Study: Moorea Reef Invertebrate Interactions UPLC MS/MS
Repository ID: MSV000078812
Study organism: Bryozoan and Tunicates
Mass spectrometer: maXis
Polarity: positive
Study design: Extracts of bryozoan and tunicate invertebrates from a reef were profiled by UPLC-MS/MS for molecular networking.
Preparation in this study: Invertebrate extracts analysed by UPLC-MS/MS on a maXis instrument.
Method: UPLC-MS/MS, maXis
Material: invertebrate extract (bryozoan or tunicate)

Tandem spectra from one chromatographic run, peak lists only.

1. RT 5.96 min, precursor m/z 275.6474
mz	Intensity
105.0703	511
112.9878	500
124.9971	488
134.9381	488
137.1000	690
140.9577	595
149.0206	476
154.9469	690
161.0953	523
165.0540	511
166.1497	547
170.9109	595
175.1150	571
176.1456	642
180.9479	500
184.0712	583
186.9254	559
202.1298	583
211.9540	476
212.9715	476
221.9936	547
226.0092	606
232.9170	547
233.1301	523
234.9458	999
235.9568	488
236.1738	642
241.0990	559
249.0417	678
252.9573	500
256.2686	928
257.9813	619
261.0797	844
261.9321	606
270.9737	500
273.2949	690

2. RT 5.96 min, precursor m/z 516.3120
mz	Intensity
56.0398	188
104.1082	559
116.0484	204
124.9971	194
129.8894	261
136.1352	241
139.0139	204
144.0800	225
145.0486	220
147.0146	188
149.1299	209
155.0038	293
165.0211	199
184.0730	999
219.1460	220
231.0999	214
235.1266	204
277.0911	230
280.1687	293
291.0930	340
293.2382	408
300.0724	298
304.1586	246
313.2725	209
335.0491	199
336.0803	204
352.3115	272
386.9194	309
393.2005	199
433.2501	204
434.1844	209
457.2315	471
461.2651	398
475.1727	256
507.2826	251
513.3753	230

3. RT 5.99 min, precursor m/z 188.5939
mz	Intensity
60.0409	354
88.9669	460
112.9792	292
116.9659	442
121.9603	195
128.1426	416
130.0503	283
134.9399	389
136.0840	451
140.0476	521
142.0175	203
142.9624	354
145.0125	310
147.0700	380
153.9728	398
156.0753	362
157.0857	407
159.0788	460
159.0988	310
165.0847	999
172.9790	310
181.9846	327
182.9922	345
187.0095	221

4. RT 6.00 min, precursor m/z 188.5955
mz	Intensity
103.0757	349
116.0011	189
116.9413	286
121.0504	204
122.9595	247
128.0574	296
129.0678	242
138.0704	252
140.9599	209
147.0728	417
149.0593	383
152.9503	233
156.0815	650
157.0677	354
159.0762	218
161.1298	286
163.9725	238
165.0848	999
165.1154	194
169.0204	194
174.9727	286
175.1497	194
177.0869	437
186.0844	233
187.0068	291

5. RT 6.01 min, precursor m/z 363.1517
mz	Intensity
121.0264	116
133.0983	110
136.9322	112
147.0844	127
155.0829	95
157.0982	110
181.0976	157
184.0754	114
199.9891	131
201.1242	112
213.1688	118
227.0598	110
228.2258	121
252.2620	101
273.1485	112
276.0984	103
283.0890	131
286.9708	127
288.1107	112
295.1210	105
302.1878	172
302.8855	161
305.1443	153
309.1459	101
317.1425	443
318.1398	101
321.1432	103
323.1580	116
329.2419	121
335.1510	999
335.2024	97
336.1577	127
337.1893	101
340.2348	121
353.1642	461
354.1628	248

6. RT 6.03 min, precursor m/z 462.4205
mz	Intensity
128.0779	172
137.0977	172
139.1102	168
144.0191	201
149.1300	256
158.9737	189
170.1604	193
182.0547	340
184.0757	189
185.0133	189
187.1132	210
196.0721	348
204.1483	176
223.1421	181
236.1442	189
251.1587	176
251.2249	193
263.1246	243
272.9517	235
285.8705	206
286.0959	189
300.1484	235
317.1570	172
323.1643	185
337.2753	323
352.3174	193
355.1336	227
356.3519	999
357.3646	197
369.3194	181
380.7900	214
400.3671	315
400.9411	277
441.2713	181
460.3633	206
460.4073	218

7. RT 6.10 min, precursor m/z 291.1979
mz	Intensity
73.9919	140
85.8893	154
88.1042	137
96.0416	146
104.1084	125
112.9924	143
118.9173	184
121.0615	128
131.0048	140
133.1007	128
147.0146	134
147.1111	149
159.0789	140
159.1220	175
161.0961	250
177.0866	151
178.9624	128
184.9780	125
185.0781	125
191.1063	140
195.1223	163
197.0329	134
199.9471	163
203.1066	213
205.1611	131
206.8912	166
215.0404	137
215.1104	122
217.1556	181
219.1380	274
224.0252	146
225.0743	122
233.1530	615
249.0542	137
249.1837	999
250.1846	320

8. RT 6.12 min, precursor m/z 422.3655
mz	Intensity
108.0927	343
121.1009	390
147.1135	359
149.0952	351
158.1521	390
161.0921	328
163.1510	382
165.0415	414
171.9526	414
175.1097	468
181.1299	398
182.0573	648
190.0848	336
193.1298	351
202.1100	343
205.1298	336
217.1982	328
246.9119	460
256.2822	414
257.2694	460
258.0388	328
270.2702	336
278.3373	343
280.0522	421
311.1779	500
313.3168	515
332.2263	328
333.1659	328
357.3563	999
358.3616	507
360.3611	367
365.1646	336
367.1970	359
406.3073	601
419.3965	531
420.3439	546

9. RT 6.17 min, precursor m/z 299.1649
mz	Intensity
95.0857	367
98.9816	316
98.9975	388
102.0918	302
104.1045	539
105.1089	331
109.1020	280
112.9926	381
121.0176	331
124.9992	999
131.0040	359
136.9311	359
142.1218	302
143.0861	352
158.9258	302
161.0591	402
162.9465	654
166.9442	280
172.9526	280
180.9583	560
182.9841	295
184.0741	920
198.9690	410
216.9749	374
227.9628	338
228.9369	338
237.0914	280
240.2666	280
244.0291	460
247.1148	367
252.9202	316
254.9963	446
265.1348	302
270.9734	395
271.0029	359
282.9117	295

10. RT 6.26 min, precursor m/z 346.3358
mz	Intensity
49.0373	112
99.0785	99
104.0734	117
105.0680	94
116.0717	126
118.0854	172
120.1003	108
122.0838	197
130.9989	101
131.0842	101
134.0820	92
147.0288	108
154.9440	115
158.1242	137
171.0718	131
180.2018	110
183.0808	110
184.0725	99
187.0256	119
213.0060	92
223.0969	96
224.1825	112
244.8872	128
245.0304	105
266.2822	149
283.2728	94
293.7316	144
297.8604	94
298.3108	999
298.9427	101
299.3124	438
300.9716	94
313.2014	94
331.0593	94
344.0274	140
344.3226	101

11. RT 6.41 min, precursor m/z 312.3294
mz	Intensity
104.1092	454
116.1102	347
118.9196	446
130.0751	330
130.9954	314
145.0889	322
154.9415	338
157.1104	404
176.9644	371
180.9608	413
184.0804	429
189.9253	330
195.0940	438
196.9374	297
200.0169	281
201.0816	363
205.0581	479
210.9644	281
214.9523	371
229.1291	421
230.9965	264
232.9413	264
254.9833	314
256.0070	264
256.3094	446
269.1067	347
276.9087	760
277.8855	314
293.1046	314
294.3119	999
294.9097	710
295.3172	314
295.9138	396
300.9681	297
307.1170	388
309.2084	264

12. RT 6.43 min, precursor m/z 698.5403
mz	Intensity
90.9742	54
136.0678	73
170.8197	54
184.0673	57
196.0818	63
243.8738	57
262.1636	49
282.7244	56
301.1398	51
333.0168	53
335.1508	48
355.1917	54
377.2386	51
378.2398	66
401.1945	49
401.2167	62
411.3580	53
421.2332	89
422.3599	999
422.4297	58
423.3632	499
424.3701	114
445.2672	63
507.2194	69
510.7913	75
529.2963	57
534.5165	65
548.5777	53
552.5632	51
583.3807	58
592.3213	52
625.3071	57
631.7645	61
639.3058	66
642.2259	51
695.4541	57

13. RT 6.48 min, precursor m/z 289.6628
mz	Intensity
100.9744	135
104.1080	153
131.0023	135
136.9347	135
140.0571	171
146.0299	141
147.0026	153
152.9430	162
153.0636	141
162.1389	144
167.0414	193
167.8307	138
170.9191	132
175.0229	150
184.0755	999
194.0735	202
202.0931	162
210.9676	214
216.9814	150
222.9696	150
229.0996	150
229.9855	135
238.0067	193
240.1241	162
240.9570	184
246.9869	193
252.9512	196
256.0047	208
261.1602	141
262.0367	171
270.1623	156
277.1573	135
279.1708	156
281.0049	138

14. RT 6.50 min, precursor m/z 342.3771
mz	Intensity
75.9984	148
91.0520	156
99.0985	174
105.0743	145
124.1180	156
135.1229	148
156.1698	141
157.1032	232
157.1830	138
162.9478	156
163.0710	148
165.0289	170
166.9865	130
171.0409	163
171.0721	134
174.1860	271
175.1965	134
185.0726	145
196.0540	177
202.0477	145
202.2118	138
210.9677	217
213.2358	163
215.7759	141
218.9958	195
224.9101	145
230.2456	709
231.2526	337
240.2319	134
282.9420	130
287.3160	192
324.3645	141
325.3667	148
327.2241	206
327.3357	163
342.3723	999

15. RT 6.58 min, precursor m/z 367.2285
mz	Intensity
97.0773	839
106.0612	803
111.0446	606
112.8988	874
122.0986	714
142.0814	928
145.0986	892
146.0946	642
147.1181	731
162.1285	892
166.0341	999
166.1238	714
171.1239	910
195.9953	642
202.1267	660
207.1799	963
210.9645	696
215.1713	945
217.1217	803
219.0220	749
233.8561	874
252.1047	856
252.9106	856
280.3014	731
283.1123	749
290.9059	696
293.0470	642
300.8890	856
308.3244	660
314.2071	785
316.9474	678
338.9115	642
347.2557	714
353.3645	642
363.7932	714
365.2583	714

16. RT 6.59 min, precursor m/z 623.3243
mz	Intensity
56.9157	89
100.9764	91
123.1141	85
125.0949	91
158.1071	95
167.8306	121
176.9886	99
183.1377	85
184.0782	91
189.9916	115
203.0499	147
214.9820	87
265.0036	137
283.0169	703
284.0256	238
293.1817	99
318.1565	83
333.1550	89
341.3018	193
342.3076	133
350.6857	83
357.0517	207
366.3133	85
380.3241	87
442.2282	95
443.2506	338
443.3289	111
444.2738	119
445.2473	89
452.1543	101
462.2737	191
547.2001	87
569.3287	91
605.3079	95
609.2527	95
623.3168	999

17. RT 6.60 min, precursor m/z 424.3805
mz	Intensity
119.0848	160
123.0368	124
130.0731	154
132.1112	180
133.1006	131
141.0120	154
143.0910	164
157.0684	206
157.0883	131
178.0301	134
184.0690	134
189.9998	138
229.1658	138
237.1652	157
239.1880	128
242.9927	203
250.9474	151
251.1774	177
252.1777	144
256.8388	141
276.9156	151
292.3600	138
300.8963	160
311.1953	170
321.6534	177
324.7786	147
335.1219	180
351.1402	134
356.1447	154
365.1821	138
377.1439	269
383.1882	128
385.1920	160
409.4146	160
419.1748	213
424.3752	999

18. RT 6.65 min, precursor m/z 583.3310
mz	Intensity
93.8826	365
97.1011	292
98.9877	481
105.1071	306
119.0350	306
145.0522	460
155.0075	591
155.1525	357
156.0358	314
163.1511	394
175.1151	314
179.1759	372
184.0720	955
230.9005	357
267.2640	452
279.1544	335
290.9608	335
293.1712	605
297.2403	299
309.2059	306
314.2169	416
314.3419	481
320.1003	328
341.3051	999
342.0318	335
377.1582	321
404.9696	314
450.8488	372
452.8148	314
455.2177	357
457.3165	299
459.2837	299
466.2278	656
474.7959	328
549.2823	292
563.2803	335

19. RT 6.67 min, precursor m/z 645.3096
mz	Intensity
119.9217	320
176.0081	275
184.0780	264
216.1557	225
216.9855	219
221.1509	292
237.1404	236
238.0356	241
277.1006	337
278.9512	230
286.9856	999
304.9948	286
313.2157	225
365.1883	399
367.2118	275
367.3147	236
368.1996	230
368.2339	236
368.9327	264
389.2581	219
459.9436	281
465.2298	836
468.2431	270
473.2490	264
474.7299	326
488.0394	253
496.2375	225
501.2300	241
503.4143	247
505.2859	236
518.2487	258
521.2414	225
522.2090	258
579.4670	298
625.4014	348
643.3047	225

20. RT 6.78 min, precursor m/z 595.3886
mz	Intensity
104.1093	70
109.1042	54
110.1037	77
124.9949	65
125.0972	58
173.0237	65
181.0952	60
193.1686	83
195.0807	60
219.1020	69
227.1230	76
235.1389	57
237.1316	65
240.1088	61
292.1222	61
297.2408	62
300.2793	58
321.2043	69
360.8825	65
465.1289	66
466.2362	60
468.7865	58
493.2433	69
503.1074	61
509.2471	96
526.2950	106
534.3610	61
534.7656	68
549.2469	95
550.2504	89
550.2853	61
551.2527	68
552.4005	60
560.3996	72
569.1169	60
595.3818	999

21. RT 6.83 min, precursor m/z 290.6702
mz	Intensity
112.9928	456
121.0330	629
125.0060	518
131.0048	493
131.0207	506
134.0362	629
135.0305	691
137.0948	444
151.1087	579
156.9413	654
160.1418	481
167.0791	456
170.9317	592
170.9629	789
172.1299	740
180.9497	654
184.0716	999
192.9584	555
197.0384	469
198.9667	432
211.9945	456
216.1530	752
225.0146	481
226.9371	444
228.9731	530
230.9547	542
238.2937	506
239.9792	641
240.0237	604
243.1136	617
260.0523	518
263.1664	493
278.1714	518

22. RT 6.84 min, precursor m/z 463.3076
mz	Intensity
97.0618	73
117.0683	70
123.0413	67
142.0294	134
155.0097	136
194.1095	69
201.0990	73
253.1736	70
266.8932	66
293.3130	80
294.3142	999
294.3554	70
295.3168	97
299.1875	83
304.6861	73
307.1525	69
312.3289	216
313.3233	90
316.8416	67
325.2806	84
337.1603	113
338.1618	67
340.1984	76
349.2383	83
350.1495	69
358.2084	70
361.8691	86
367.2465	76
392.2858	113
403.1981	70
433.1878	104
447.1859	81
460.4152	80
461.2418	83
461.7631	71
463.3019	880

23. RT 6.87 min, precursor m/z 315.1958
mz	Intensity
104.1051	380
118.9264	343
119.9981	395
124.9966	328
132.0883	328
136.9304	999
138.0307	388
139.0139	328
140.9199	388
141.0214	291
154.9417	887
169.1033	336
176.9040	306
179.9700	336
186.9117	432
192.9529	261
195.9744	350
203.1434	358
205.1326	388
210.9706	306
211.1006	298
225.0832	358
228.9773	679
230.9275	320
232.9661	261
235.1509	298
241.9768	425
247.0900	268
254.8663	373
269.0812	320
269.1397	268
273.0895	291
276.9056	313
294.9196	410
298.9742	358
315.1975	268

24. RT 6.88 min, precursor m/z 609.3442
mz	Intensity
60.0687	187
111.9142	225
151.0744	187
153.0882	190
157.0135	187
184.0697	169
193.1906	152
203.0516	156
207.1401	176
244.1267	183
265.0085	999
266.0264	218
278.1581	152
283.0161	584
284.0203	156
286.0653	156
293.2960	190
315.2187	169
316.1976	332
318.8983	152
346.2414	166
367.3147	225
368.3257	187
390.6804	156
408.1977	159
429.2731	850
430.2705	228
447.2804	318
451.2032	162
477.7210	162
479.2394	218
483.2099	166
488.3036	166
495.2328	190
558.2918	156
607.4278	156

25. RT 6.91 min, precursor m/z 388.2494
mz	Intensity
107.0509	400
111.0447	536
122.0614	379
123.1228	599
136.1096	473
148.1114	463
149.0205	442
150.0907	410
151.9777	652
159.1791	589
169.0153	389
174.1345	547
179.9725	421
183.1214	547
189.0386	379
211.1352	421
240.0992	547
249.1482	410
259.0523	494
268.1324	452
278.2807	421
280.1718	431
285.1979	610
294.9126	410
303.1805	410
311.3319	473
324.2875	431
324.3162	515
328.8847	568
329.2094	421
333.2274	442
337.9165	463
341.3033	410
364.9211	494
385.2998	410
386.2890	999

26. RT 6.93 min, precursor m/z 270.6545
mz	Intensity
47.9722	288
99.0433	371
100.0511	484
115.0648	453
118.9232	999
121.0965	268
136.9315	731
141.0238	433
145.0677	330
148.0848	505
154.9438	927
157.0858	206
171.1215	484
172.9398	340
178.9149	288
189.0496	391
205.9110	412
210.9561	525
212.9832	340
213.1312	422
214.0672	453
225.2175	443
232.9236	278
243.1012	536
260.0619	505

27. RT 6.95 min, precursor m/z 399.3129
mz	Intensity
109.9974	165
135.1070	162
136.9325	198
136.9488	151
137.0606	173
141.0547	176
143.0222	151
150.1130	162
163.1131	165
164.9855	180
180.0957	158
184.0726	180
213.0851	253
232.1475	154
234.0272	184
235.0628	147
236.9879	162
238.0331	151
267.1309	169
281.1721	154
294.1964	246
313.1990	151
315.1521	162
324.3205	162
335.2025	151
339.1249	184
339.2091	162
340.3567	169
353.0703	198
357.2421	231
364.1889	220
365.1955	169
371.3789	154
374.3477	173
380.2199	158
399.3076	999

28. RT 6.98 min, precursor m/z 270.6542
mz	Intensity
99.0445	312
102.9245	197
109.1084	120
118.9189	324
121.0988	208
128.9822	170
136.9312	999
138.0917	120
141.0547	162
149.0523	120
151.1479	100
154.9435	166
172.9511	378
173.0054	50
173.0944	77
173.2174	69
184.0811	166
184.1000	85
187.1513	139
190.9443	154
190.9773	120
192.1472	235
193.9490	150
198.1514	150
205.9484	131
210.9635	355
212.9924	143
213.0966	89
226.2039	177
228.9734	170
235.1451	185
243.7873	143

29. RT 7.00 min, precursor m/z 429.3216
mz	Intensity
119.0881	110
144.0393	87
166.0573	106
174.1450	75
188.1536	63
205.0698	57
209.1515	59
213.9973	62
219.1341	72
228.9697	62
247.2024	60
259.1228	74
273.0630	57
291.1368	94
297.1713	59
310.1750	75
311.2337	56
311.2942	452
312.2981	134
313.3004	55
326.3395	55
335.2528	71
345.1946	62
363.1754	62
363.8504	65
366.4082	59
367.1853	59
368.1960	63
369.2943	74
387.1421	59
394.1947	62
397.2730	87
410.2575	65
415.1547	55
427.1465	66
429.3174	999

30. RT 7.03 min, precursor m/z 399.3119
mz	Intensity
106.0142	163
111.1097	118
128.0574	137
136.9299	274
154.9365	121
159.1239	160
169.1032	156
170.1056	112
184.0723	172
185.9882	131
216.9753	118
227.0598	128
233.1845	121
237.1680	140
240.2471	118
251.9911	128
274.9132	156
283.2999	182
284.1844	175
288.8810	124
292.0266	115
302.0461	118
310.2344	115
311.2933	131
324.3233	131
327.1772	124
338.3005	160
339.2171	163
340.3540	140
348.8775	214
356.0956	137
358.2834	121
376.1153	118
379.8856	150
397.3147	147
399.3062	999

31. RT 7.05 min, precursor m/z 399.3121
mz	Intensity
102.9527	160
104.1083	140
108.0804	153
149.0110	126
150.0934	157
161.0090	133
162.9429	181
179.0987	157
183.1163	140
205.0816	126
210.9651	167
230.1516	136
241.1610	174
251.0453	140
261.1217	140
266.1078	174
271.1475	119
276.9096	116
287.1263	119
289.1080	177
295.1625	119
297.9368	188
304.9260	123
310.1650	123
312.3124	170
314.9895	136
315.1519	170
322.3068	198
326.1784	174
326.3437	123
336.1754	119
337.2556	147
340.3602	307
351.2673	119
369.3348	130
399.3084	999

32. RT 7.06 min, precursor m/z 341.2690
mz	Intensity
102.9305	391
119.0220	400
121.0989	339
123.1143	330
124.0473	356
129.9939	304
136.8325	547
136.9333	487
144.0635	408
145.0679	452
145.1015	348
154.9446	452
156.1775	321
162.9480	313
170.1138	313
184.0735	452
185.0296	348
188.9242	391
192.9473	356
198.9726	295
203.1040	478
206.1483	391
219.1463	434
228.0624	313
234.8860	321
243.9179	365
246.9872	304
250.1638	304
251.9444	400
254.9874	304
256.9380	356
258.0326	356
271.1541	304
276.1949	599
312.2317	408
341.2700	999

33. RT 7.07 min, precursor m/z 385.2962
mz	Intensity
66.0401	244
107.0861	283
122.0023	199
122.9775	199
171.0230	169
181.0525	214
187.1024	189
187.9249	199
195.9736	298
212.9255	263
213.8494	253
223.0650	184
232.9665	189
239.9949	239
242.2495	239
242.9187	204
246.2376	268
259.1490	204
270.0515	194
272.8960	259
280.9786	209
291.1646	184
291.8914	169
311.2919	273
314.9543	189
320.3334	259
322.3177	209
324.3384	253
335.1483	224
338.3413	204
338.3496	194
338.3631	244
359.2486	194
374.9059	169
383.1848	259
385.2937	999

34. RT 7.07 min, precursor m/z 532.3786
mz	Intensity
75.8928	97
104.1062	380
106.9935	67
127.0850	74
133.9926	82
146.9931	83
169.1036	86
176.9916	70
177.8022	85
212.9748	67
219.1756	109
220.1817	67
228.2457	80
236.7981	80
256.2634	347
258.1053	153
259.1714	130
263.1280	73
270.3033	85
286.1734	76
303.1366	83
337.2595	71
355.2375	88
365.1765	79
367.3080	76
373.0366	68
381.4232	97
461.3664	92
471.2852	114
473.3000	999
474.3052	254
474.9695	68
475.3038	94
487.2677	68
499.5941	70
532.3856	260

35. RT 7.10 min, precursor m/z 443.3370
mz	Intensity
91.0502	114
104.1103	104
108.0763	112
111.1204	135
114.0559	122
121.1010	122
158.9612	122
171.1139	122
175.1415	122
180.0209	133
180.0956	107
181.1140	107
186.1377	114
197.0442	117
205.9940	104
211.1442	107
235.1878	107
240.2661	101
244.9377	130
247.9038	104
249.9121	151
264.1237	104
267.2055	117
275.1083	101
294.0700	114
302.2126	101
305.7010	114
332.1287	156
333.6638	101
343.1878	101
360.8524	109
373.2209	101
405.3300	104
410.3468	104
427.3322	114
443.3333	999

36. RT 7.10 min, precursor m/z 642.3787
mz	Intensity
104.1055	999
151.0868	400
152.0589	382
157.1059	573
177.0047	487
202.1950	391
206.1568	487
238.0392	391
273.9944	452
277.1741	374
305.1796	469
327.1886	365
352.1252	417
355.1024	391
357.4299	400
360.2142	374
366.3250	452
375.2370	374
376.3205	400
411.6855	400
414.8434	365
460.8237	426
461.2508	374
484.3084	374
493.2676	487
497.2094	443
515.3085	669
517.3311	417
530.2953	382
574.3906	886
575.3850	643
581.1405	365
589.0546	391
610.1619	374
620.2405	426
639.3983	582

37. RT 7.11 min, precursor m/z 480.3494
mz	Intensity
104.1082	489
107.0448	521
119.0826	478
131.0845	456
151.0036	391
168.0782	489
184.0676	999
189.1045	445
193.0829	380
194.1151	510
223.0410	521
235.0961	500
242.9246	445
245.1431	478
290.2216	912
296.2603	380
298.2492	391
300.8792	402
302.3058	423
305.1655	467
308.3314	771
327.0409	423
327.3386	423
359.2295	423
374.0165	478
381.8308	467
408.1979	467
410.3547	489
412.8242	402
415.1917	543
421.3257	423
429.2255	489
451.2246	423
463.3204	521
477.3313	500
478.3531	391

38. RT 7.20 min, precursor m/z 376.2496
mz	Intensity
65.9706	291
109.0980	291
119.0826	278
121.0637	298
135.0814	298
137.0908	284
139.0281	291
149.0620	312
149.1300	361
150.1348	319
151.0916	395
155.1128	375
160.0236	278
162.1339	284
164.1088	347
181.1187	333
195.1151	409
203.1095	278
204.1000	659
208.0429	333
209.0511	347
215.1396	361
236.1617	284
271.0392	333
291.1690	506
292.1594	319
309.1748	999
310.0843	278
312.3560	340
316.2260	319
327.1888	513
331.2121	354
333.6963	347
338.1949	305
356.2237	291
376.2464	763

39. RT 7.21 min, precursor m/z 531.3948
mz	Intensity
97.0736	127
104.1048	208
117.0921	108
119.0870	97
149.9277	108
158.1421	125
168.0859	118
171.1217	141
173.0079	136
184.0676	113
195.0024	108
204.8992	122
219.1696	113
228.1553	122
228.2314	999
229.2336	362
230.2601	97
257.2699	106
266.2796	150
280.1588	106
291.1628	134
300.2879	104
304.2906	106
341.1751	145
361.9866	104
365.1909	115
370.2755	99
377.3125	99
380.6735	145
387.2639	136
472.0995	118
473.2989	348
474.3133	118
528.4188	168
529.5167	106
531.3887	667

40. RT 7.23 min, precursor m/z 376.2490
mz	Intensity
69.9894	153
97.0050	161
121.1052	173
129.0671	177
135.1021	165
135.1183	149
136.1155	201
163.0697	177
181.1004	161
188.0664	165
201.0143	193
203.1065	137
219.1146	141
223.1210	165
223.1656	145
225.1279	234
227.0989	177
264.1190	153
283.1327	210
290.7299	137
291.1647	616
296.3182	294
298.9810	133
305.1410	173
309.1729	999
309.2195	189
310.1996	242
316.2210	226
320.1533	201
320.1818	149
324.1695	161
326.1636	133
326.3361	181
327.1838	242
332.1102	157
376.2505	157
